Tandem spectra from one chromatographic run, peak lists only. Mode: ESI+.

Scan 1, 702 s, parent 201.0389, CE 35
136.9590,387|136.9966,617|154.9626,295|154.9694,751|154.9857,211|155.0067,693|
160.0126,461|172.9730,461|172.9803,203|172.9965,436|177.9855,222|178.0016,467|
178.0226,1000|195.9889,556|196.0123,903|201.0389,161

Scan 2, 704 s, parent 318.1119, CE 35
201.0064,53|219.0170,95|230.0329,140|248.0435,493|254.0331,201|268.0485,102|
270.0644,243|271.0588,41|272.0439,108|272.0799,152|286.0591,56|288.0739,169|
290.0902,748|294.9249,140|295.0957,686|312.9357,85|313.1061,1000|318.1118,217

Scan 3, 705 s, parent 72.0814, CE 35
55.0550,154|57.0581,51|72.0815,1000

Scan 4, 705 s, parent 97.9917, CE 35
56.9656,1000

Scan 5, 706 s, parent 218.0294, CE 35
68.0531,354|100.1134,370|115.1289,372|141.0548,545|171.9456,463|194.9875,895|
212.9767,841|212.9978,1000

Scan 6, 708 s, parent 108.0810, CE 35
56.9160,12|66.8974,13|68.0724,13|69.9767,15|73.0113,13|94.9519,13|
108.0811,1000

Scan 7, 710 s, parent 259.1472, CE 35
105.1105,42|184.0848,43|194.9656,45|209.9680,48|212.9761,1000|217.1590,48|
217.9818,40|235.9921,771

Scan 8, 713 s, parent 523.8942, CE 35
54.9205,271|60.0369,330|70.0876,295|90.9872,273|136.0623,270|166.9131,281|
189.9577,286|196.7920,276|220.0799,321|272.9618,1000|347.1922,353

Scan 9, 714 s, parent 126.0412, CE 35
84.9277,153|85.0152,155|96.9950,121|101.0255,521|102.0223,1000|103.0254,766|
119.0358,352|120.0326,772|121.0152,537|121.0293,131|121.0361,467

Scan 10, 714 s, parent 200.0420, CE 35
74.0971,195|75.9232,135|76.9287,185|127.0323,219|136.0000,753|150.9763,225|
152.9742,435|153.9749,320|154.0101,728|159.0086,161|159.0157,667|171.9762,265|
176.0251,233|176.9511,276|177.0264,1000|194.9867,564|196.7942,164|200.0413,157

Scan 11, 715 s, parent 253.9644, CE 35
200.0550,44|212.9382,955|221.2234,42|230.9486,1000|248.9471,303|249.0416,52|
253.9647,219

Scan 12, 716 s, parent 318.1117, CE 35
201.0065,71|215.1716,75|215.1846,161|219.0175,100|230.0333,104|248.0436,427|
254.0327,223|268.0488,105|270.0647,176|272.0436,149|272.0790,212|286.0595,61|
288.0750,140|290.0903,800|294.9252,77|295.0957,715|301.9976,54|313.1064,1000|
318.1114,224

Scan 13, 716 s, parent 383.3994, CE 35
170.8265,368|190.9491,315|193.1330,521|236.9356,324|249.1730,300|266.9574,1000|
284.1215,324|312.0470,312|378.1184,306

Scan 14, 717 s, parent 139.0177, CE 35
56.9655,1000|75.9248,71|87.8936,67|97.9917,118|116.0020,123|122.0964,71|
134.0125,73

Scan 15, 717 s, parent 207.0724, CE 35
100.0247,292|118.0352,342|119.9584,118|143.0301,1000|147.0310,115|155.0893,128|
158.0562,100|161.0405,313|166.0467,204|180.9605,122|184.0436,212|198.9715,133

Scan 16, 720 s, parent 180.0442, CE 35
116.9885,42|134.9989,825|153.0094,1000|158.0148,343|176.0254,495

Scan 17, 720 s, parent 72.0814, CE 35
55.0550,156|57.0581,51|72.0814,1000

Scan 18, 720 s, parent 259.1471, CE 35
72.9882,59|73.1044,44|118.9356,45|175.9673,43|189.1273,58|212.9762,1000|
217.1586,64|235.9921,756

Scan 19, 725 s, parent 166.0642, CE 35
82.0144,149|84.0120,108|100.0248,793|102.0223,803|118.0352,535|120.0145,310|
120.0327,605|123.0406,51|125.0199,45|125.0381,71|138.0248,110|138.0431,50|
141.0510,41|143.0302,1000|161.0408,314|161.0590,55|166.0632,42

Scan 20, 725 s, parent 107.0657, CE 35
60.0574,264|61.0421,60|61.0485,69|89.0554,1000|107.0658,59

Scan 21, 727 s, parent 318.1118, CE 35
201.0069,79|208.0618,47|219.0171,111|230.0330,132|234.0278,44|248.0436,448|
254.0336,236|254.0686,55|268.0487,98|270.0648,194|272.0436,142|272.0791,196|
286.0594,46|288.0749,148|290.0904,667|295.0960,654|300.0713,170|313.1064,1000|
318.1113,182

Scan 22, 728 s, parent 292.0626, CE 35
228.0205,121|246.0308,775|264.0413,1000|269.0136,298|269.0468,325|287.0572,367|
292.0629,60

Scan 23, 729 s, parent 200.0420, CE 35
74.0971,169|88.0524,176|89.0924,158|132.9656,214|134.9637,214|135.9998,647|
152.9740,321|153.0094,238|154.0107,825|159.0159,575|177.0266,1000|186.8457,184|
194.9874,206|200.0425,227

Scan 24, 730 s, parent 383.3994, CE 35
122.8935,296|193.1337,1000|202.7775,334|247.7286,375|278.8534,284|318.6886,325|
360.9781,445|378.0788,420

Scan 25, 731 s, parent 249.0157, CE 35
91.8965,113|96.9576,144|100.0878,103|117.9974,105|148.0602,114|201.0422,116|
216.0174,91|225.9994,858|244.0106,1000|249.0145,221

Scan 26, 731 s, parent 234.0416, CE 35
142.0349,538|144.9928,336|160.0456,556|164.9114,110|165.0503,123|174.0762,526|
178.0558,203|178.1224,429|183.0612,333|184.0428,207|185.0407,419|185.0444,398|
192.9539,345|201.0719,186|210.9641,1000|211.0234,589|211.0561,584|228.9537,137|
229.0330,319|229.0663,318|234.0400,322

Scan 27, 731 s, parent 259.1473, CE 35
63.0271,380|151.0060,529|151.1821,82|165.0562,104|166.0566,78|207.8873,87|
212.9761,1000|217.1592,126|218.0715,149|220.7474,177|235.9921,750|236.0811,108

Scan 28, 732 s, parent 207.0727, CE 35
63.9047,112|95.0797,125|100.0246,235|118.0353,280|120.0141,166|143.0302,1000|
161.0407,270|166.0463,199|175.8320,122

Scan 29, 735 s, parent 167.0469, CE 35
84.0118,91|102.0223,831|109.0051,56|120.0327,665|122.0119,339|125.0379,95|
126.0221,92|140.0039,48|140.0223,157|143.0485,56|145.0277,1000|151.1230,45|
163.0200,136|163.0383,393

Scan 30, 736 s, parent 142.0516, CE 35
96.0529,311|101.0255,465|136.9966,1000

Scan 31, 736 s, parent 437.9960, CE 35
52.0588,324|55.0120,333|63.0003,321|64.0134,385|64.0690,489|89.0600,598|
95.1107,385|97.8547,370|99.9614,323|104.0322,334|178.2019,421|181.8825,439|
190.1616,391|239.1492,439|274.9592,873|294.0157,375|378.6955,448|415.0078,561|
415.0532,1000

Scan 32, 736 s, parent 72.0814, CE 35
55.0550,159|57.0581,56|72.0815,1000

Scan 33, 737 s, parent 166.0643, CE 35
82.0144,158|84.0119,91|100.0248,826|102.0223,796|118.0351,523|120.0144,321|
120.0327,607|123.0405,46|125.0197,41|125.0379,72|138.0248,94|138.0430,49|
143.0302,1000|143.0483,126|161.0407,305|161.0589,52

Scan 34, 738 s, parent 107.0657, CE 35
60.0573,278|89.0553,1000

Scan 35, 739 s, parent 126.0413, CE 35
65.0044,109|65.0581,118|84.1179,157|84.9603,143|101.0255,336|102.0223,1000|
103.0195,150|103.0255,702|118.0350,186|119.0358,271|120.0328,542|121.0152,497|
121.0359,563

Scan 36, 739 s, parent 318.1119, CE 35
128.0559,42|201.0071,51|219.0171,78|230.0336,141|248.0436,469|254.0331,273|
268.0490,92|270.0644,174|270.2792,41|272.0435,140|272.0798,234|277.0853,44|
288.0746,169|290.0904,789|293.0802,54|295.0959,708|300.0726,64|313.1064,1000|
318.1123,168

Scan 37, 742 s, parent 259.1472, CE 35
63.0270,257|73.0228,96|93.9461,83|128.1484,93|151.0058,437|157.1006,88|
166.0563,118|170.1546,95|212.9599,190|212.9762,1000|217.1577,111|218.0710,108|
220.7429,127|220.7554,205|235.9924,853

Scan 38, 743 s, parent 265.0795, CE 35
104.1074,73|201.0014,46|242.0636,1000|260.0742,213|265.0799,155

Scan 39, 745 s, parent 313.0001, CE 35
63.9192,160|72.0180,98|78.8921,101|85.0108,124|91.0547,1000|134.9989,260|
149.0231,397|153.0098,140|158.0149,666|176.0254,789|181.0305,160|190.1408,110|
193.1329,166|199.0412,349|220.8884,170|220.8989,219|239.1393,117|267.0241,251|
271.9298,115|271.9939,214|286.9052,226|289.9255,126|289.9415,173|290.0040,378|
304.9163,278

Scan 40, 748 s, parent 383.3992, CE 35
64.8972,285|93.8742,276|94.8758,319|111.0142,341|126.9400,349|152.1294,358|
193.1336,806|196.2382,322|224.7464,340|231.7789,311|240.9003,293|248.9469,644|
249.9067,323|252.0728,351|266.9572,1000|271.1522,434|274.9074,444|304.1793,361

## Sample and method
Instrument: Q Exactive
Run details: dose: 90 nM; material: marine particulate matter on filter; time: 24 hours; setting: Puget Sound seawater, 8 m depth, summer; method: HILIC positive mode DDA; treatment: 13C7,15N-labelled homarine; latitude and longitude as deposited: 48.15 N, 123.01 W
Data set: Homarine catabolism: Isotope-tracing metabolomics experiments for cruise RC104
